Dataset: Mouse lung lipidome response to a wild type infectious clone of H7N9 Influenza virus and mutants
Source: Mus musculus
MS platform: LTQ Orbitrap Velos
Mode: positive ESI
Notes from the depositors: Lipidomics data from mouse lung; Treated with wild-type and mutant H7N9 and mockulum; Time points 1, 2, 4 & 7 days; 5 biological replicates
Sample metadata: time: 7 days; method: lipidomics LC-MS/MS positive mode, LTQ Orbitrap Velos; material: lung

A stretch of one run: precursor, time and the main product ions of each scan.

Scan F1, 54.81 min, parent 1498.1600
(1439.132 1538) (919.737 737) (777.753 944) (776.652 1378) (775.778 866) (764.679 2102) (763.647 7001) (762.659 9999) (761.632 6850) (760.653 2081) (751.779 985) (750.631 1549) (749.607 986) (738.630 2024) (737.636 5991) (736.646 9599) (735.634 5932) (734.659 2098)

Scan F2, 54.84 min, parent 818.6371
(800.733 460) (761.421 453) (760.657 9999) (759.605 5732) (758.616 5102) (677.644 7524) (633.608 816) (184.041 6235)

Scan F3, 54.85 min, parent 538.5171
(417.035 1633) (361.027 404) (346.974 737) (343.016 382) (301.059 2080) (300.061 869) (299.062 2097) (283.048 1819) (282.052 742) (281.051 1826) (264.267 393) (226.083 470) (223.065 414) (184.073 9999) (167.056 433) (151.041 684) (149.045 2389) (104.107 585)

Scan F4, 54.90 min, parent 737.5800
(187.081 388) (186.077 2881) (185.077 3464) (184.073 9999) (125.000 341)

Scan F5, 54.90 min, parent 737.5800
(187.025 539) (186.028 3408) (185.034 4177) (184.021 9999)

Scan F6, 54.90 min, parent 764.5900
(187.081 820) (186.078 3996) (185.077 3757) (184.073 9999)

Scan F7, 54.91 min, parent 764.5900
(746.655 466) (705.597 892) (623.525 843) (187.009 1030) (185.992 4196) (184.993 4467) (184.002 9999)

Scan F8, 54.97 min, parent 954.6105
(937.819 2920) (936.850 9999) (923.208 1632) (918.747 2929) (894.689 5209) (865.811 2561) (835.701 2773) (826.689 1684) (810.623 2595) (792.855 4279) (711.610 1660) (625.401 1892) (612.715 5117) (566.408 2115) (551.333 1756) (550.249 1960) (372.106 1698) (265.326 2527)

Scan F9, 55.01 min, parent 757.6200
(698.481 3796) (697.474 345) (574.488 4931) (573.485 557) (552.507 2368) (551.502 362) (184.073 9999) (146.982 6137)

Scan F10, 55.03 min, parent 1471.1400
(1412.118 583) (920.753 479) (919.713 664) (918.758 559) (751.748 621) (750.617 1394) (749.621 1496) (748.672 597) (737.653 4353) (736.643 9999) (735.648 9740) (734.643 4065)

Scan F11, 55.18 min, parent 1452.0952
(1393.377 1518) (1269.144 413) (943.963 577) (917.880 709) (901.960 576) (858.778 790) (777.648 387) (760.662 735) (748.789 1876) (746.801 538) (734.605 8808) (732.683 1765) (720.540 417) (718.619 9999) (706.719 748) (692.684 1804) (689.366 355) (676.536 327)

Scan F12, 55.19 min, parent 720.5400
(579.579 9999) (578.619 1339) (577.642 1108) (551.554 6782) (184.023 4875) (169.999 305)

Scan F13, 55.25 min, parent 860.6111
(842.544 792) (801.635 1149) (800.606 1193) (675.595 339) (550.410 377) (184.015 9999)

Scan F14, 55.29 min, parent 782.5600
(782.567 3083) (723.494 5209) (599.501 9999) (577.519 4282) (467.253 397) (184.073 9369) (146.982 8705)

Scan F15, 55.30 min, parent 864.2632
(702.474 302) (599.507 567) (577.514 430) (359.031 484) (355.070 1472) (299.063 310) (285.007 401) (281.051 368) (237.079 787) (186.078 983) (185.077 2090) (184.073 9999) (146.982 648) (125.000 450) (104.107 2453)

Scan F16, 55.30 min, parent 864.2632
(829.245 3181) (815.129 9931) (813.801 555) (799.090 366) (782.688 1525) (593.105 420) (577.057 1792) (519.194 984) (503.069 3078) (445.105 2441) (429.090 2265) (371.067 1722) (355.054 9999) (340.973 901) (281.004 1411) (266.931 716) (184.005 329)

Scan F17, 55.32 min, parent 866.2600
(831.228 2834) (817.174 9999) (579.286 973) (578.366 696) (505.159 1248) (504.157 792) (503.126 826) (447.197 1130) (446.174 688) (445.204 984) (431.136 1149) (429.127 693) (373.142 621) (371.150 873) (357.093 3117) (356.082 2663) (355.096 4077) (281.064 788)

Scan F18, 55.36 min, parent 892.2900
(874.532 460) (829.276 1664) (815.161 5000) (813.888 348) (577.300 1170) (519.054 892) (503.132 2754) (445.214 2202) (429.126 2878) (371.085 2394) (355.939 357) (355.037 9999) (341.073 954) (281.045 1775) (267.049 1000)

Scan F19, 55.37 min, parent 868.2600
(833.259 3791) (819.261 9999) (818.538 2490) (581.205 1304) (579.120 882) (507.153 895) (505.037 1806) (448.182 771) (447.178 1119) (433.209 842) (431.234 1114) (373.217 1023) (359.087 1651) (358.030 1687) (357.075 3376) (356.040 2298) (355.091 2995) (283.101 808)

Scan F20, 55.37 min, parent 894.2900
(831.388 3779) (817.303 8847) (816.523 2306) (579.259 2054) (505.063 3369) (504.160 1911) (503.232 1649) (447.125 2029) (445.222 1695) (431.126 2481) (429.185 2907) (372.132 1603) (371.140 2220) (357.081 7670) (356.128 4340) (355.164 9999) (282.072 1302) (281.074 1608)

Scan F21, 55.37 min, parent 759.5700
(700.542 1290) (699.565 452) (578.701 377) (576.553 588) (504.290 536) (281.067 395) (185.057 1031) (184.014 9999)

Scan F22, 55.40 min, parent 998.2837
(963.243 9999) (962.158 1725) (947.073 523) (725.170 800) (519.122 557) (503.077 5087) (445.148 1380) (429.051 5605) (371.125 1922) (355.050 2966) (341.048 1291) (325.006 303) (280.995 2147) (267.016 810)

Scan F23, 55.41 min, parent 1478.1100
(1419.204 522) (943.677 310) (927.833 452) (917.643 886) (819.811 334) (774.764 454) (760.610 2163) (758.596 1197) (748.703 1022) (745.722 498) (744.641 9999) (734.626 4926) (732.755 356) (718.589 3567)

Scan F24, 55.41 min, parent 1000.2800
(965.256 9999) (964.390 1097) (727.175 352) (505.184 1904) (504.160 1108) (503.093 1429) (445.228 639) (431.152 1384) (430.152 1445) (429.136 2073) (372.288 401) (371.252 593) (357.086 760) (356.164 920) (355.128 918) (341.116 409) (283.074 520) (281.119 1521)

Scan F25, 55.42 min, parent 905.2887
(889.594 2137) (887.618 9999) (886.780 2910) (872.886 3288) (867.713 2190) (860.738 5087) (859.692 3796) (846.792 2644) (845.710 3300) (842.438 4060) (775.489 2451) (760.956 5707) (754.068 2020) (638.113 2274) (635.463 3286) (504.312 3437) (436.390 1971) (276.276 2196)

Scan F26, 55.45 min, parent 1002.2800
(967.358 9999) (966.713 1621) (760.919 441) (521.261 607) (507.202 839) (505.125 1817) (503.061 676) (448.260 442) (447.201 538) (433.310 451) (431.111 2015) (430.160 1368) (417.013 441) (371.074 917) (357.068 988) (341.143 517) (287.164 526) (282.089 568)

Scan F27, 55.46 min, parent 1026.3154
(966.968 400) (963.166 6083) (725.230 575) (651.187 498) (519.319 451) (503.096 7846) (445.160 2700) (429.060 9999) (415.141 399) (371.053 5649) (355.062 7221) (341.120 2895) (327.245 396) (297.081 355) (280.963 3398) (267.054 1238) (265.074 698) (250.946 415)

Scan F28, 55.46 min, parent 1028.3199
(965.573 3901) (505.187 4340) (504.123 3354) (503.187 8876) (447.201 3960) (446.130 2439) (445.321 3977) (431.160 9999) (430.174 7768) (429.177 6630) (373.096 3977) (371.129 3496) (356.044 3618) (355.106 7450) (341.127 5039) (283.111 4729) (282.108 5292) (281.111 6845)

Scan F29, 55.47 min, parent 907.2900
(898.518 1743) (890.016 4829) (888.999 5019) (871.830 1577) (862.247 2807) (848.668 1837) (825.030 1565) (777.544 2717) (698.923 1797) (578.272 2298) (430.218 9999) (429.115 6503) (342.021 2739) (341.139 2593) (297.111 2090) (295.208 2348) (281.114 3232) (184.134 2605)

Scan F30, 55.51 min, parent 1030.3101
(967.429 5097) (966.266 2881) (505.236 5263) (504.231 6567) (445.287 2448) (433.274 3952) (432.177 2832) (431.114 9999) (430.263 3652) (429.114 2944) (374.240 3020) (373.220 2754) (357.082 5297) (356.131 2888) (355.257 5971) (343.083 3977) (283.065 4931) (281.063 2871)
